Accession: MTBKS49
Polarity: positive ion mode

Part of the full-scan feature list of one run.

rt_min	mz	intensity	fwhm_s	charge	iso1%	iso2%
2.33	522.009	4.5e2	4	1	16	48
2.34	226.071	5.4e2	5	-	-	-
2.35	210.076	3.5e2	4	-	-	-
2.49	166.080	1.1e3	3	-	-	-
2.49	120.078	8.0e2	3	-	-	-
2.49	167.090	2.7e2	4	-	-	-
2.49	240.051	2.6e2	5	-	-	-
2.51	385.106	1.1e3	7	1	22	10
2.51	520.986	8.2e2	8	1	23	54
2.51	223.053	6.8e2	8	1	17	8
2.51	146.061	5.8e2	9	-	-	-
2.51	517.978	2.8e2	8	-	-	-
2.51	518.984	2.2e2	8	1	46	-
2.57	433.030	2.6e2	3	-	-	-
2.58	384.116	3.4e2	3	-	-	-
2.60	178.090	3.9e2	3	1	12	-
2.64	220.117	7.4e2	3	1	17	-
2.66	433.131	3.3e2	3	1	23	-
2.71	471.106	3.9e2	3	1	20	18
2.77	188.108	8.5e2	4	1	21	10
2.77	220.084	4.8e2	6	1	14	15
2.78	400.144	1.6e3	4	1	23	18
2.78	536.025	1.5e3	5	1	24	56
2.78	238.090	1.5e3	3	-	-	-
2.78	1015.131	4.8e2	3	1	41	76
2.78	534.026	4.2e2	5	1	26	-
2.78	294.015	4.0e2	5	1	15	61
2.78	456.068	3.6e2	5	1	23	51
2.78	453.060	2.9e2	5	-	-	-
2.78	367.126	2.7e2	3	1	16	12
2.78	240.091	2.5e2	4	1	10	-
2.78	935.173	2.5e2	3	1	34	68
2.78	879.250	2.5e2	3	-	-	-
2.78	896.139	2.3e2	3	1	45	66
2.81	192.140	7.2e2	4	1	19	-
2.85	319.137	2.8e2	4	-	-	-
2.86	335.111	2.3e2	3	-	-	-
2.91	437.023	8.7e2	3	-	-	-
2.91	439.020	3.8e2	3	-	-	-
2.92	288.001	4.9e2	4	1	12	52
2.92	246.975	4.7e2	4	1	9	48
2.99	773.222	3.1e2	3	1	36	-
3.00	485.118	2.4e3	3	1	26	21
3.04	477.981	1.7e3	5	1	20	61
3.04	324.093	6.7e2	4	1	16	12
3.04	342.104	6.6e2	3	1	17	16
3.04	180.051	5.9e2	4	1	12	16
3.04	481.978	2.8e2	5	-	-	-
3.04	475.983	2.3e2	5	-	-	-
3.04	536.133	2.3e2	3	1	20	19
3.04	162.041	4.4e2	4	1	9	11
3.04	395.018	2.4e2	5	1	30	21
3.07	802.132	6.5e2	2	1	31	59
3.07	250.147	2.4e2	3	-	-	-
3.08	381.071	2.8e2	2	-	-	-
3.15	205.092	1.3e3	4	-	-	-
3.15	189.069	5.2e2	3	-	-	-
3.15	206.102	3.3e2	3	-	-	-
3.15	413.143	2.4e2	2	-	-	-
3.20	163.076	3.0e2	3	-	-	-
3.20	278.034	2.9e2	3	-	-	-
3.20	445.066	2.7e2	3	1	21	46
3.20	131.050	2.3e2	3	-	-	-
3.21	143.961	2.4e2	12	-	-	-
3.23	100.508	2.8e2	65	-	-	-
3.24	115.965	3.6e2	14	-	-	-
3.26	234.099	4.1e2	9	1	16	-
3.26	308.031	4.0e2	2	-	-	-
3.26	470.085	3.2e2	2	-	-	-
3.26	310.027	2.3e2	2	-	-	-
3.27	1043.162	1.0e3	3	1	44	72
3.27	963.205	5.9e2	3	1	37	77
3.27	798.138	3.2e2	3	-	-	-
3.27	801.150	3.1e2	3	-	-	-
3.27	1536.279	2.6e2	3	1	48	77
3.27	721.192	2.5e2	4	1	31	-
3.28	907.280	4.7e3	4	1	39	34
3.28	252.093	3.3e3	3	-	-	-
3.28	415.166	2.1e3	5	-	-	-
3.28	253.109	1.5e3	5	-	-	-
3.28	987.239	9.8e2	3	1	42	36
3.28	184.114	8.3e2	4	-	-	-
3.28	252.575	5.9e2	3	1	28	-
3.28	745.226	3.5e2	4	1	39	27
3.28	501.199	2.8e2	3	-	-	-
3.29	414.147	5.3e3	4	-	-	-
3.29	202.116	1.6e3	4	-	-	-
3.29	381.139	1.5e3	5	1	23	16
3.29	416.163	1.4e3	5	1	20	7
3.29	254.105	1.1e3	4	-	-	-
3.29	494.122	5.9e2	5	1	22	20
3.29	203.129	5.8e2	6	-	-	-
3.29	185.122	4.2e2	4	-	-	-
3.29	138.128	3.1e2	4	1	12	-
3.29	252.490	2.9e2	3	-	-	-
3.29	204.124	2.8e2	6	-	-	-
3.29	576.218	2.4e2	4	1	25	-
3.30	862.230	1.7e3	4	1	39	29
3.30	494.120	5.3e2	4	1	25	22
3.30	623.181	4.9e2	4	1	31	22
3.30	543.222	2.5e2	4	1	35	21
3.31	207.056	1.2e3	4	-	-	-
3.31	369.110	7.8e2	5	1	20	-
3.31	498.172	3.4e2	4	1	31	-
3.31	208.064	2.5e2	4	-	-	-
3.31	259.124	2.4e2	3	-	-	-
3.32	998.110	4.1e2	5	1	39	76
3.34	130.064	7.0e2	6	1	14	-
3.35	504.990	6.0e2	5	1	21	45
3.42	249.088	2.5e2	3	-	-	-
3.47	143.960	2.5e2	19	-	-	-
3.48	355.104	2.5e2	3	-	-	-
3.48	193.050	4.9e2	3	-	-	-
3.49	757.225	6.9e3	3	1	36	12
3.49	611.164	2.1e3	5	1	31	10
3.49	449.108	1.4e3	3	1	23	7
3.49	813.146	3.7e2	3	1	44	47
3.49	785.178	2.4e2	2	2	75	-
3.49	667.088	2.3e2	3	1	32	43
3.60	641.177	2.5e2	3	-	-	-
3.67	1229.266	4.0e2	4	1	61	65
3.68	741.195	1.6e4	2	-	-	-
3.68	433.104	5.4e3	3	-	-	-
3.68	596.175	4.5e3	3	1	31	7
3.68	743.224	4.4e3	3	-	-	-
3.68	1537.380	2.1e3	3	1	67	65
3.68	434.119	2.0e3	4	1	25	-
3.68	887.292	2.0e3	3	1	44	15
3.68	744.244	1.2e3	3	-	-	-
3.68	763.217	9.9e2	3	1	39	12
3.68	779.191	9.0e2	3	1	35	17
3.68	1535.381	4.8e2	4	1	80	-
3.68	287.056	3.8e2	3	1	18	-
3.68	1481.462	3.6e2	3	1	70	32
3.68	742.032	3.5e2	2	-	-	-
3.68	741.878	3.5e2	2	-	-	-
3.68	579.175	3.1e2	4	-	-	-
3.68	1033.353	2.9e2	2	1	49	-
3.68	747.247	2.2e2	3	1	48	-
3.69	769.187	1.0e3	4	2	66	-
3.69	1503.444	3.1e2	3	1	97	-
3.69	1534.378	2.6e2	3	-	-	-
3.70	797.152	8.9e2	5	1	38	52
3.70	843.159	2.6e2	5	1	40	-
3.70	530.065	3.1e2	6	1	28	54
3.70	651.092	3.0e2	6	-	-	-
3.72	479.997	4.8e2	3	-	-	-
3.75	1183.282	3.0e2	3	-	-	-
3.76	225.075	5.3e2	2	1	12	-
3.76	489.057	3.5e2	3	1	24	51
3.76	667.124	3.4e2	2	-	-	-
3.76	425.086	3.2e2	3	-	-	-
3.76	409.112	3.1e2	3	-	-	-
3.76	208.070	2.3e2	3	-	-	-
3.78	660.317	1.2e3	3	1	39	9
3.81	330.031	5.4e2	3	1	16	50
3.81	600.297	4.8e2	3	1	38	8
3.81	449.110	2.4e2	3	1	21	-
3.86	160.076	3.7e2	3	-	-	-
3.86	535.001	3.0e2	3	-	-	-
3.86	399.125	2.6e2	3	-	-	-
3.89	625.182	5.0e2	3	-	-	-
3.90	207.066	2.7e2	5	-	-	-
3.90	630.310	2.3e2	3	1	33	-
3.92	612.171	5.4e3	3	1	32	8
3.92	1277.251	8.5e2	3	1	63	63
3.92	639.119	8.5e2	3	2	61	-
3.92	713.094	4.4e2	3	1	32	48
3.92	425.087	2.4e2	3	-	-	-
3.92	449.106	2.3e3	3	1	26	6
3.92	664.079	2.5e2	3	1	54	26
3.92	505.033	2.4e2	4	1	26	-
3.92	633.151	2.2e2	4	-	-	-
3.93	706.323	2.3e2	3	1	38	-
3.96	660.319	1.4e3	3	1	39	10
4.03	581.152	2.6e3	3	1	30	8
4.03	627.157	5.7e3	3	1	34	10
4.03	465.103	1.7e3	3	1	24	6
4.03	683.081	1.1e3	3	1	30	47
4.03	1309.244	7.5e2	2	1	56	59
4.03	304.054	6.3e2	3	-	-	-
4.03	381.034	4.9e2	4	1	17	44
4.03	649.145	4.3e2	3	1	27	-
4.03	681.079	2.9e2	4	1	40	-
4.03	680.076	2.9e2	3	-	-	-
4.03	985.132	2.5e2	2	1	55	58
4.05	757.227	3.0e2	6	1	38	14
4.09	382.144	3.2e2	3	-	-	-
4.10	172.097	3.6e2	3	1	10	-
4.10	354.120	2.9e2	3	1	24	-
4.19	489.037	2.2e2	5	1	29	-
4.19	595.132	1.1e4	2	-	-	-
4.19	918.142	3.4e2	3	1	53	-
4.19	1054.196	2.5e2	3	1	49	67
4.20	596.171	9.0e3	5	1	44	10
4.20	1245.257	2.0e3	4	1	58	61
4.20	595.879	1.7e3	2	-	-	-
4.20	434.119	1.4e3	3	1	23	-
4.20	596.731	9.8e2	2	-	-	-
4.20	596.918	7.9e2	2	-	-	-
4.20	595.751	7.7e2	3	-	-	-
4.20	1839.430	5.4e2	4	1	82	82
4.20	597.917	5.0e2	3	-	-	-
4.20	235.630	4.3e2	3	-	-	-
4.20	1243.258	3.6e2	4	1	62	-
4.20	235.550	3.1e2	2	-	-	-
4.20	287.057	2.8e2	4	-	-	-
4.20	598.405	2.8e2	3	-	-	-
4.21	623.126	9.6e2	4	2	63	-
4.21	1083.207	2.9e2	4	1	50	61
4.21	973.221	2.4e2	3	1	52	-
4.21	597.725	2.2e2	4	-	-	-
4.22	697.098	4.2e2	6	-	-	-
4.22	617.156	3.0e2	6	1	30	-
4.22	648.086	2.4e2	6	1	43	-
4.22	699.097	2.3e2	6	1	35	-
4.24	565.159	9.6e2	3	1	31	-
4.25	450.114	1.2e3	3	1	25	5
4.25	1099.201	5.8e2	3	1	51	56
4.25	546.057	4.0e2	4	1	27	51
4.25	692.119	3.3e2	3	1	32	53
4.25	587.086	2.3e2	3	-	-	-
4.26	1275.271	7.7e2	3	1	57	63
4.26	1129.209	3.0e2	3	1	55	57
4.27	626.187	6.9e3	3	1	35	8
4.27	463.122	2.4e3	3	1	28	7
4.27	647.165	5.0e2	3	1	36	-
4.27	1271.344	4.9e2	2	1	63	-
4.27	663.139	3.5e2	3	-	-	-
4.27	626.774	2.9e2	2	-	-	-
4.27	638.130	2.4e2	3	1	64	26
4.28	1305.280	1.0e3	3	1	61	70
4.28	653.136	7.5e2	3	2	58	-
4.28	727.108	4.0e2	3	1	39	53
4.28	678.095	2.2e2	3	1	49	-
4.30	741.231	5.4e2	3	1	33	11
4.31	633.149	6.9e2	3	1	26	11
4.31	1291.263	3.6e2	3	1	71	79
4.31	1261.252	2.3e2	3	1	55	63
4.32	611.160	6.4e3	3	1	35	11
4.32	287.047	3.1e3	2	-	-	-
4.32	449.105	2.7e3	3	1	29	8
4.32	544.267	2.3e3	3	1	31	-
4.32	1277.250	1.4e3	2	1	60	60
4.32	667.086	1.3e3	4	1	31	47
4.32	288.057	8.8e2	3	-	-	-
4.32	381.034	6.4e2	4	1	17	41
4.32	953.139	3.6e2	3	1	48	-
4.32	665.085	3.2e2	3	1	37	-
4.32	664.079	2.8e2	3	-	-	-
4.33	746.321	2.5e2	3	1	44	-
4.34	514.254	2.6e3	3	1	37	9
4.41	383.143	1.3e3	3	-	-	-
4.41	384.142	4.9e2	4	-	-	-
4.41	365.116	2.3e2	3	-	-	-
4.42	681.174	2.5e2	3	-	-	-
4.46	535.002	2.2e2	3	-	-	-
4.47	160.077	2.9e2	3	1	12	-
4.53	1067.207	6.2e2	5	1	53	58
4.53	1215.271	5.6e2	5	-	-	-
4.53	347.169	3.8e2	3	-	-	-
4.54	580.173	8.4e3	5	1	44	9
4.54	433.090	6.5e3	2	-	-	-
4.54	434.118	3.7e3	5	-	-	-
4.54	579.875	1.6e3	3	-	-	-
4.54	1791.442	1.3e3	4	1	92	83
4.54	725.237	9.6e2	3	1	35	11
4.54	579.747	7.6e2	3	-	-	-
4.54	580.899	6.9e2	3	2	62	-
4.54	1179.333	6.6e2	3	1	65	-
4.54	580.716	6.5e2	3	-	-	-
4.54	581.887	3.4e2	4	-	-	-
4.55	435.127	1.0e3	4	1	19	5
4.55	433.721	8.9e2	3	-	-	-
4.55	287.055	8.6e2	4	1	22	-
4.55	434.614	7.0e2	3	-	-	-
4.55	433.613	5.1e2	3	-	-	-
4.55	921.151	4.6e2	5	-	-	-
4.55	601.161	4.6e2	4	1	29	-
4.55	617.136	4.1e2	4	1	31	17
4.55	918.140	2.8e2	5	1	50	-
4.55	435.453	2.5e2	3	-	-	-
4.56	1213.269	9.2e2	5	1	63	-
4.56	1216.267	2.8e2	5	1	60	-
4.57	438.245	2.2e2	5	-	-	-
4.58	530.063	7.7e2	7	1	28	56
4.58	676.124	7.0e2	7	-	-	-
4.58	678.121	3.4e2	6	1	43	23
4.58	571.090	3.0e2	7	-	-	-
4.58	595.173	2.5e2	3	1	33	-
4.58	681.105	2.8e2	7	1	43	45
4.59	468.253	6.4e2	4	1	30	-
4.59	503.194	2.5e2	3	1	34	-
4.62	609.178	7.8e3	3	-	-	-
4.62	463.120	3.3e3	3	-	-	-
4.62	610.190	3.3e3	3	1	30	7
4.62	464.129	9.8e2	4	-	-	-
4.62	706.133	3.1e2	3	-	-	-
4.63	465.113	5.6e2	3	1	22	-
4.63	560.073	4.2e2	3	1	28	54
4.63	303.050	2.4e2	2	1	24	-
4.65	439.243	1.3e3	4	1	21	-
4.68	558.284	5.9e2	3	1	33	-
4.69	498.258	2.8e3	3	1	37	8
4.69	322.213	2.3e2	3	1	18	-
4.70	347.000	3.7e2	3	-	-	-
4.71	528.272	1.3e3	4	1	33	-
4.74	355.119	4.6e2	4	1	24	-
4.74	355.117	4.3e2	7	1	25	-
4.74	563.075	2.6e2	3	1	29	-
4.75	468.247	2.6e3	4	1	39	8
4.81	903.157	3.4e2	3	1	46	50
4.82	231.976	3.7e2	8	-	-	-
4.82	319.027	3.3e2	3	-	-	-
4.83	737.090	2.7e3	3	1	32	50
4.83	1077.176	1.1e3	2	1	47	56
4.83	208.070	7.9e2	4	1	18	-
4.83	340.078	6.7e2	4	-	-	-
4.83	225.076	6.6e2	4	1	15	-
4.83	438.033	5.0e2	4	-	-	-
4.83	735.092	4.5e2	3	1	44	-
4.83	353.017	4.4e2	4	1	18	48
4.83	341.085	3.7e2	3	-	-	-
4.83	175.039	3.2e2	4	1	15	-
4.83	396.040	3.2e2	5	-	-	-
4.83	1075.171	3.0e2	2	1	51	-
4.83	647.132	3.0e2	3	-	-	-
4.83	1417.264	2.9e2	3	1	62	60
4.83	363.068	2.8e2	3	-	-	-
4.83	207.488	2.5e2	3	-	-	-
4.83	323.076	2.4e2	3	-	-	-
4.83	395.041	2.2e2	4	-	-	-
4.84	394.043	7.4e2	4	-	-	-
4.84	397.013	4.0e2	5	-	-	-
4.84	339.071	2.6e2	3	-	-	-
4.84	440.028	2.6e2	4	-	-	-
4.85	498.249	5.5e3	3	1	48	-
4.85	500.269	6.2e2	4	1	19	-
4.85	322.212	2.7e2	3	1	21	-
4.86	177.055	2.6e2	4	-	-	-
4.87	365.172	3.0e2	3	-	-	-
4.90	207.060	1.4e3	4	-	-	-
4.90	737.093	9.7e2	3	1	34	52
4.90	182.191	3.7e2	4	1	16	-
4.91	397.006	1.0e3	3	1	21	46
4.93	574.037	7.9e2	3	1	26	51
4.94	350.114	1.2e3	3	1	27	9
4.94	178.031	1.1e3	3	-	-	-
4.94	114.034	8.3e2	3	1	14	9
4.94	279.961	4.3e2	4	-	-	-
4.94	160.043	3.5e2	3	-	-	-
4.94	205.992	3.1e2	3	2	19	-
4.99	1060.425	1.0e3	3	1	53	-
4.99	736.313	4.5e2	3	1	45	-
5.00	573.273	2.7e2	3	1	36	-
5.06	317.064	4.1e2	3	1	22	-
5.06	474.042	3.5e2	3	-	-	-
5.06	515.070	2.5e2	3	-	-	-
5.24	747.332	3.3e2	4	1	45	-
5.37	575.181	3.7e2	3	1	31	-
5.39	898.368	5.0e2	4	1	52	17
5.52	722.296	3.9e3	3	1	45	11
5.52	530.252	9.3e2	4	1	31	-
5.52	720.284	3.7e2	4	1	57	-
5.52	389.602	2.4e2	4	2	49	-
5.53	457.210	2.4e2	3	1	26	-
5.54	692.287	2.9e2	4	1	39	-
5.63	202.125	6.8e2	4	1	18	8
5.67	603.285	9.9e2	3	1	40	12
5.67	777.343	2.8e2	3	1	44	-
5.67	665.286	3.9e2	4	1	45	-
5.68	649.291	2.4e2	3	1	41	-
5.69	369.118	6.1e2	3	1	20	-
5.82	192.052	2.8e2	3	-	-	-
5.87	758.299	7.0e2	6	1	43	15
5.88	737.294	1.5e4	3	1	40	-
5.88	544.263	4.0e3	5	1	38	9
5.88	1471.625	1.7e3	3	1	79	40
5.88	739.324	1.7e3	4	1	20	-
5.88	530.251	1.4e3	5	1	35	10
5.88	764.269	1.3e3	4	2	80	-
5.88	396.609	1.1e3	6	2	47	-
5.88	768.306	6.4e2	4	1	43	25
5.88	736.958	5.3e2	3	-	-	-
5.88	1527.546	4.1e2	4	1	79	77
5.88	774.272	4.1e2	5	1	48	19
5.88	738.797	3.7e2	4	-	-	-
5.88	738.007	3.4e2	4	-	-	-
5.88	1493.611	3.3e2	4	1	80	51
5.88	739.029	3.3e2	3	-	-	-
5.88	1131.922	3.1e2	3	2	115	-
5.89	736.272	1.6e4	3	-	-	-
5.89	734.296	2.2e3	4	1	60	-
5.89	193.048	8.4e2	5	1	15	-
5.89	397.610	5.8e2	6	2	48	-
5.89	207.065	3.9e2	5	1	13	-
5.89	763.265	3.4e2	4	2	93	-
5.89	368.652	3.2e2	4	2	46	-
5.89	739.564	2.4e2	3	-	-	-
5.89	784.298	2.4e2	6	1	52	-
